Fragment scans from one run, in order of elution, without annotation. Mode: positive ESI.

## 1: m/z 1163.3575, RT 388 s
         m/e    intensity
    184.0745            8
    758.5643           52
    759.5760            6
    784.5801          100
    785.5852           13

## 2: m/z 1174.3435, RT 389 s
         m/e    intensity
    184.0729            8
    746.5666           20
    747.4868            3
    758.5655           27
    759.5742            4
    772.5865            3
    780.5515           24
    782.5619            5
    784.5764          100
    785.5881           11
    806.5614           52
    807.5656            8
    808.5710            3
   1174.3440           28

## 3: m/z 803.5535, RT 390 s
         m/e    intensity
    184.0741            6
    478.3279            6
    502.3268            4
    504.3422            4
    528.3448            9
    601.5125            4
    602.5449            1
    662.4323            1
    675.4345            4
    763.4716            1
    784.5898            6
    785.5758            1
    800.9636            1
    803.5513          100

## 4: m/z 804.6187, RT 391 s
         m/e    intensity
    184.0733           46
    478.3257            4
    479.3278            2
    502.3248            3
    528.3475            3
    529.3546            4
    605.5507            7
    621.4841           14
    745.4653           16
    746.5669           42
    782.5714            8
    783.5803            4
    784.5780          100
    785.5730            6

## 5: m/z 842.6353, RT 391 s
         m/e    intensity
    184.0739           13
    784.5786          100
    842.6312           14

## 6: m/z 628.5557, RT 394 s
         m/e    intensity
    281.2473            3
    313.2736           20
    355.2832           11
    593.5089          100
    611.5222            8

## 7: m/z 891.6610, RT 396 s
         m/e    intensity
    184.0723           12
    236.2340            9
    531.5273           10
    548.5361           14
    549.5414           68
    567.5510           11
    792.5663           20
    792.6132           14
    831.5888           12
    832.5426            9
    833.5746           28
    873.6450           97
    873.6965           10
    891.6533          100

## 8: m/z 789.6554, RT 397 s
         m/e    intensity
    184.0734           31
    606.4937            4
    729.4788            3
    730.4750           33
    731.6033          100
    772.5867            4

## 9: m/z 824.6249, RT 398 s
         m/e    intensity
    184.0728           16
    766.5703          100
    824.6135           35

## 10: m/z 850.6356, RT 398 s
         m/e    intensity
    184.0730           12
    792.5864          100
    850.6328           21

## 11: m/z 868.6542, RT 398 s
         m/e    intensity
    184.0727           11
    810.5959          100
    868.6437           18

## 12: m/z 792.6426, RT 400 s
         m/e    intensity
    124.9999            4
    184.0735          100
    506.3600            3
    526.3267            6
    651.5304            7
    733.5019            2
    734.5667           94
    790.0433            9

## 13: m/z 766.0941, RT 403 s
         m/e    intensity
    124.9999            2
    184.0732           68
    185.0740            3
    186.0775            2
    341.3073            5
    526.3232            3
    577.5174            2
    580.5396            5
    581.5410            3
    625.5170          100
    707.4912            6
    760.5807           15
    764.0834            3

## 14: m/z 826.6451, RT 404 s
         m/e    intensity
    184.0731           15
    768.5861          100
    826.6351           24

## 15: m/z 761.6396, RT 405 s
         m/e    intensity
     86.0980            5
    125.0008           11
    166.0629            2
    184.0732          100
    184.8505            5
    184.8653            3
    184.9629            8
    185.0755           39
    496.3381            5
    497.3418            6
    505.3430            3
    578.5156            4
    759.1462           23

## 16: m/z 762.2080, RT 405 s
         m/e    intensity
     86.0980            3
    125.0006            7
    184.0738          100
    185.0767           39
    186.0781           12
    759.1438            2
    760.1447            6

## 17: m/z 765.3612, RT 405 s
         m/e    intensity
    124.9978            3
    184.0733           50
    185.0757           27
    186.0791           29
    187.0806            8
    188.0831            4
    579.5079            3
    579.5333            9
    580.5359          100
    624.4891            8
    706.4846            4
    762.5554            4
    762.5979           12

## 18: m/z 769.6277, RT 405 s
         m/e    intensity
    184.0738           73
    185.0765           12
    628.5347            7
    760.5793          100
    761.5825           93
    762.5794            9

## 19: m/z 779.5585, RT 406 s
         m/e    intensity
    184.0749            2
    445.2735            1
    478.3282            8
    504.3413           12
    577.5151            4
    596.5388            5
    638.4291            1
    651.4387            4
    720.5248            7
    739.4396            1
    739.4644            1
    760.5764            6
    777.0578            1
    779.5570          100

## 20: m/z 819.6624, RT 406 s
         m/e    intensity
    184.0735           19
    185.0766            3
    760.5795            8
    761.5831          100

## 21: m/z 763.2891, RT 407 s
         m/e    intensity
    125.0003            3
    184.0739          100
    185.0765           40
    186.0780           26
    187.0806            4
    761.1461            5

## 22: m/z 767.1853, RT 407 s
         m/e    intensity
    184.0735          100
    185.0764           11
    186.0747            4
    504.3429            4
    527.3400            5
    577.5195            5
    625.5012            6
    626.5222           31
    756.5764            4
    756.6213            5
    760.5717           11
    760.6115            4
    763.6030            4
    765.0802            5

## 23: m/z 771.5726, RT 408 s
         m/e    intensity
    125.0004            2
    184.0739          100
    185.0765           17
    599.4969            4
    723.4932            5
    760.5844           33
    761.5887            4
    769.1319            4

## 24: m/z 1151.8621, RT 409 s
         m/e    intensity
    184.0721           13
    577.5077            2
    599.4904            2
    600.5030            2
    723.4971            7
    724.4842            4
    748.6034            3
    760.5820           94
    761.5828           43
    762.5681            3
    782.5670          100
    783.5702           60
   1151.8541           47

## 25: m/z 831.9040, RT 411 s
         m/e    intensity
    184.0731           54
    185.0764            5
    648.5634            5
    649.5180            8
    772.5546            6
    773.5097            7
    773.5959           11
    786.5918            3
    810.5971          100
    811.5983           93
    812.6047           12

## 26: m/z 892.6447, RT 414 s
         m/e    intensity
    184.0721           11
    526.3135            5
    751.4961            6
    810.5854           10
    834.5918          100
    892.6508           12

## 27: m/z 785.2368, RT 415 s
         m/e    intensity
    184.0733          100
    185.0762           12
    186.0764            2
    760.5826            4
    761.5813            3
    782.5632            6
    783.5723            6

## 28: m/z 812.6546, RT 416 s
         m/e    intensity
    125.0001            4
    184.0738          100
    185.0766           37
    186.0779           15
    809.9973           11

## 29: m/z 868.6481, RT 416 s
         m/e    intensity
    184.0732           12
    810.5981          100
    868.6494           18

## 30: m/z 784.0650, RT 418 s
         m/e    intensity
    125.0019            3
    184.0744          100
    185.0779            5

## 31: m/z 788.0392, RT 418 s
         m/e    intensity
     86.0991            3
    125.0016            7
    184.0749          100
    185.0776           29
    186.0788            2
    785.0776            5

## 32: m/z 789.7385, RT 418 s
         m/e    intensity
    125.0010            3
    184.0749          100
    185.0778           48
    186.0792           37
    187.0811            5
    787.0728           10

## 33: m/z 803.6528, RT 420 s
         m/e    intensity
    125.0001            1
    184.0735           27
    465.3458            1
    662.5560            1
    743.5704            2
    744.5928            2
    745.5920           26
    785.6414            1
    786.5979            5
    787.6085            1
    796.5927            1
    797.6087            1
    798.6044            1
    803.6575          100

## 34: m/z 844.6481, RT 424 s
         m/e    intensity
    184.0737           12
    786.5961          100
    844.6476           16

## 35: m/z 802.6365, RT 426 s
         m/e    intensity
    184.0737           19
    744.5871          100
    802.6273           50

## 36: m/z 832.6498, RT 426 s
         m/e    intensity
    184.0728           17
    649.5145           12
    773.5048           13
    774.5967          100
    812.6039            3

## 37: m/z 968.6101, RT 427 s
         m/e    intensity
    184.0738           12
    774.5956          100
    968.6170           35

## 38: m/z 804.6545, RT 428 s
         m/e    intensity
    184.0741           14
    746.6024          100
    804.6538           15

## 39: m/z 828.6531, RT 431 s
         m/e    intensity
    184.0732           17
    768.5774            3
    770.6027          100
    828.6552           42

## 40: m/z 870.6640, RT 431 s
         m/e    intensity
    184.0737           10
    812.6096          100
    870.6629           16

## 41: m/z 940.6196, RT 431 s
         m/e    intensity
    184.0730           10
    195.0371            3
    371.0533            5
    389.0661            5
    746.6023          100
    940.6305           27

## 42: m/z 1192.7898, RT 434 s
         m/e    intensity
    259.1691           21
    534.5206            1
    552.5417            1
    813.6141            1
    841.5331            1
    897.5788            3
    899.5969            1
    989.5519            1
   1007.5880           10
   1063.6414           16
   1101.6913            1
   1119.7041           12
   1175.7644            6
   1192.7990          100

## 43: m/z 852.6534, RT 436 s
         m/e    intensity
    184.0735           11
    794.5995          100
    852.6483           26

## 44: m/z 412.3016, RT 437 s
         m/e    intensity
    118.9219            3
    149.0388            3
    162.9453           23
    217.0132           15
    218.0221           11
    222.0211           10
    232.9902            6
    236.2385            8
    262.2556            9
    292.9954            6
    293.0117           16
    319.1954            8
    403.3069           19
    412.3018          100

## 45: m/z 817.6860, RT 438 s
         m/e    intensity
    184.0734           33
    628.5197            2
    758.5922            5
    759.6273          100
    811.6592            3

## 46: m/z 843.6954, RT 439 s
         m/e    intensity
    184.0733           20
    785.6486          100
    843.6987           13

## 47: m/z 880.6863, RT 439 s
         m/e    intensity
    184.0733           11
    822.6351          100
    880.6835           12

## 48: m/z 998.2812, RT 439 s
         m/e    intensity
    281.0525            7
    297.0782            3
    341.0192            6
    355.0721           19
    371.1009           23
    429.0836           11
    429.1012            6
    445.1090            6
    445.1283            6
    762.6170            4
    788.6119            3
    963.2275            7
    963.2673            4
    998.2795          100

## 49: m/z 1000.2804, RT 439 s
         m/e    intensity
    355.0653           11
    356.0664            7
    357.0662            5
    371.1059           11
    372.1011            8
    373.0941            5
    429.0891            7
    445.1094            6
    447.1134            4
    503.1187            5
    806.5859            7
    965.2497            5
    965.2949            9
   1000.2770          100

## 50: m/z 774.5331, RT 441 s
         m/e    intensity
    125.0010            2
    164.0065            3
    184.0731          100
    185.0759           18
    186.0776            6
    463.2241            6
    579.5250            2
    633.5103           10
    731.4951           35
    731.5248            5
    772.1171            3
    774.5261           61

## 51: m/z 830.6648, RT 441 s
         m/e    intensity
    184.0725           15
    772.6176          100
    830.6545           40

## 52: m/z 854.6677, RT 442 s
         m/e    intensity
    184.0729           12
    796.6174          100
    854.6668           17

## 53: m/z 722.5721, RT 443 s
         m/e    intensity
    579.5328           11
    580.5346           16
    581.5400          100

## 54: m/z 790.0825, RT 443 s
         m/e    intensity
    125.0011            4
    184.0751          100
    185.0776           21
    186.0791            3
    787.0865            3

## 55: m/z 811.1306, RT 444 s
         m/e    intensity
    125.0007            4
    184.0748          100
    751.5286            2
    788.6141            3
    793.6555           10
    809.0637            5

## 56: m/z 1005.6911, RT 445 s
         m/e    intensity
    184.0741           15
    811.5881            6
    811.6655          100
   1005.6871           24

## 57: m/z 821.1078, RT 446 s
         m/e    intensity
    184.0742           55
    504.3432            4
    638.5728           10
    650.5833            3
    680.5580            5
    761.5200            3
    762.5952          100
    763.6055           39
    807.6304           12
    808.5590            5
    808.6111            9
    808.6445            5
    814.6333            5
    821.0998           22

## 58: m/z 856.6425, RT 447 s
         m/e    intensity
    184.0734           15
    796.6326            2
    797.6208            1
    798.6289           55
    856.6390          100

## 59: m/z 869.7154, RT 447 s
         m/e    intensity
    184.0739           17
    811.5706            2
    811.6631          100
    869.7085           18

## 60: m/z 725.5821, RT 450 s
         m/e    intensity
     59.0628          100
    195.0393            7
    285.2998            9
    413.2455           11
    437.0456           16
    542.4532           18
    542.4995           67
    563.4648           43
    605.4349           26
    643.2767           13
    665.5129           11
    666.4807           27
    666.5108           25
    667.5486           13

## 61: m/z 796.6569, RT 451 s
         m/e    intensity
    184.0731           67
    612.5666            8
    613.5656           56
    655.5645           20
    736.5500            9
    737.5594          100
    794.0763            7

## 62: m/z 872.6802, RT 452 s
         m/e    intensity
    184.0733           11
    814.6270          100
    872.6707           24

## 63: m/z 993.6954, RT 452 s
         m/e    intensity
    184.0730           13
    799.6602          100
    993.6849           23

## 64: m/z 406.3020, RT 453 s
         m/e    intensity
    162.9451           18
    184.0687            7
    195.0323            6
    198.1123            4
    207.0380            7
    223.0573            4
    236.2328           10
    279.1985            4
    281.0471            6
    297.0849            4
    364.1983            4
    389.1080            6
    397.3004           31
    406.3074          100

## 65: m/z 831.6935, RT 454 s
         m/e    intensity
    184.0739           29
    773.6483           54
    831.6856          100

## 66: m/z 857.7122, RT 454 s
         m/e    intensity
    184.0737           18
    799.6616          100

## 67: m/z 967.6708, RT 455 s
         m/e    intensity
    184.0737           13
    773.6468          100
    967.6795           25

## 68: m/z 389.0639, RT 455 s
         m/e    intensity
    116.9688           28
    134.9790            4
    195.0366          100
    371.0532           20
    389.0651            6

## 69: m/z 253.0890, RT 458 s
         m/e    intensity
     59.0635           40
     88.9371            3
    114.9528            2
    116.9685           71
    134.9786            7
    152.9881            3
    195.0366          100
    253.0896           10

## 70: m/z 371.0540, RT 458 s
         m/e    intensity
     59.0624            6
    116.9686           39
    118.9833            4
    134.9782            6
    159.0169            3
    184.8570            7
    195.0354           70
    268.9555           11
    293.0125            6
    310.9929            7
    313.0192            4
    329.0029           16
    353.0374            5
    371.0544          100

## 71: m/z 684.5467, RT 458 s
         m/e    intensity
    293.2286            3
    309.2747            3
    311.2368            4
    339.2886           21
    341.3053           15
    363.2886            2
    383.3140           10
    385.2709            4
    649.4816            2
    649.5723          100
    667.5277           12
    667.5831            7

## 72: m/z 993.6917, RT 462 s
         m/e    intensity
    184.0746           17
    799.6644          100
    830.5281            4
    933.6380           19

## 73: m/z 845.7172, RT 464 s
         m/e    intensity
    184.0737           21
    787.6624          100
    845.7148           15

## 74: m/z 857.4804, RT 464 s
         m/e    intensity
    184.0742           16
    195.0351            7
    799.6591          100
    813.6752            3
    857.4816            8

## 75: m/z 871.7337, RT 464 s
         m/e    intensity
    184.0741           19
    813.6786          100
    871.7325           13

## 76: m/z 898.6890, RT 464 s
         m/e    intensity
    184.0732           25
    813.6730            9
    838.6260            5
    838.6595            5
    839.1019            4
    839.5519            4
    840.6450          100
    868.6514            4

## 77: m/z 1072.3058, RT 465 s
         m/e    intensity
    281.0518            7
    341.0233           10
    355.0693           21
    371.0969           22
    415.0247            6
    429.0853           12
    445.0852            3
    445.1270           17
    503.1053            6
    792.7047            3
    836.6703            6
   1037.2759            7
   1037.3190            6
   1072.2949          100

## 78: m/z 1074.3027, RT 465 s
         m/e    intensity
    341.0180            5
    355.0691            9
    356.0744           10
    371.1202            8
    372.0959            8
    373.0990            5
    429.1037            7
    430.0896            8
    431.0915            6
    445.1349            8
    447.1221            8
    519.1376            5
   1039.2507           12
   1074.2889          100

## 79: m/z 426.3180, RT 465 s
         m/e    intensity
     86.1023            1
    118.9224            1
    136.9296            1
    162.9481           12
    180.9545            2
    184.0723            2
    222.0200            5
    240.0308            3
    247.2363            1
    264.2726           12
    294.2041            1
    396.7779            1
    417.3154           17
    426.3194          100

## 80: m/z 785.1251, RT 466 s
         m/e    intensity
    184.0738          100
    185.0780            8
    339.2939            3
    643.5815            6
    644.6005            3
    755.5825            2
    760.5739            3

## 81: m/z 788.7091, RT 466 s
         m/e    intensity
     86.0985            3
    125.0008            6
    184.0741          100
    185.0768           35
    770.6571           14
    786.1378            9

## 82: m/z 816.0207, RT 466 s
         m/e    intensity
    125.0011            4
    184.0746          100
    185.0771           35
    186.0785           13
    797.6754            9
    813.0740            4

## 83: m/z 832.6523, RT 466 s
         m/e    intensity
    184.0743           12
    612.6058            4
    630.6208            5
    773.5114            1
    774.6318           70
    792.5472            2
    803.1216            3
    832.6558          100

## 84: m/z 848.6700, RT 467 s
         m/e    intensity
    184.0739           61
    526.3267            2
    652.5931            3
    789.6631            3
    790.6310          100

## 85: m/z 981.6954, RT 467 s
         m/e    intensity
    184.0741           15
    787.6646          100
    981.6864           22

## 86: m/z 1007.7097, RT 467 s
         m/e    intensity
    184.0743           13
    813.6805          100
   1007.7106           20

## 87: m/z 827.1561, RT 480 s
         m/e    intensity
    184.0737          100
    809.6854            4
    825.0308            2
    827.1586           26

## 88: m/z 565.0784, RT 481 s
         m/e    intensity
    116.9715            3
    195.0361           29
    252.9640            3
    268.9539            2
    310.9962            4
    329.0065           17
    353.0371            3
    353.0517            2
    371.0559          100
    565.0750            9

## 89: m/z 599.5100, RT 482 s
         m/e    intensity
     59.0629           27
    195.0376            2
    313.2654            5
    342.3046            1
    564.4816            3
    564.5151           13
    577.5388            2
    599.5149          100

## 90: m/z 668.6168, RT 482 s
         m/e    intensity
     83.0888            2
    100.1143           26
    295.1937            9
    296.2108            4
    352.2256            4
    369.3479           10
    369.3640            4
    370.3557            2
    608.4637           10
    608.4920            6
    633.5104            2
    633.5477            2
    666.4048            8
    668.6102          100

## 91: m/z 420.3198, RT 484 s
         m/e    intensity
    162.9483           23
    180.9621            4
    250.2563            8
    264.2608            7
    315.2116            3
    322.9980           12
    325.0519            8
    367.3333            4
    385.1978            6
    385.2892            3
    385.3534            5
    403.3191            4
    411.3144           29
    420.3186          100

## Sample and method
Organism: Homo sapiens
Study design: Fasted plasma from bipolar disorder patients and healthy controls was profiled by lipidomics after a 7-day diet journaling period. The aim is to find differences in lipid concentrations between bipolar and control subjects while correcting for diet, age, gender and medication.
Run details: clinical group: healthy control; method: positive mode QTOF; material: fasted plasma
Dataset: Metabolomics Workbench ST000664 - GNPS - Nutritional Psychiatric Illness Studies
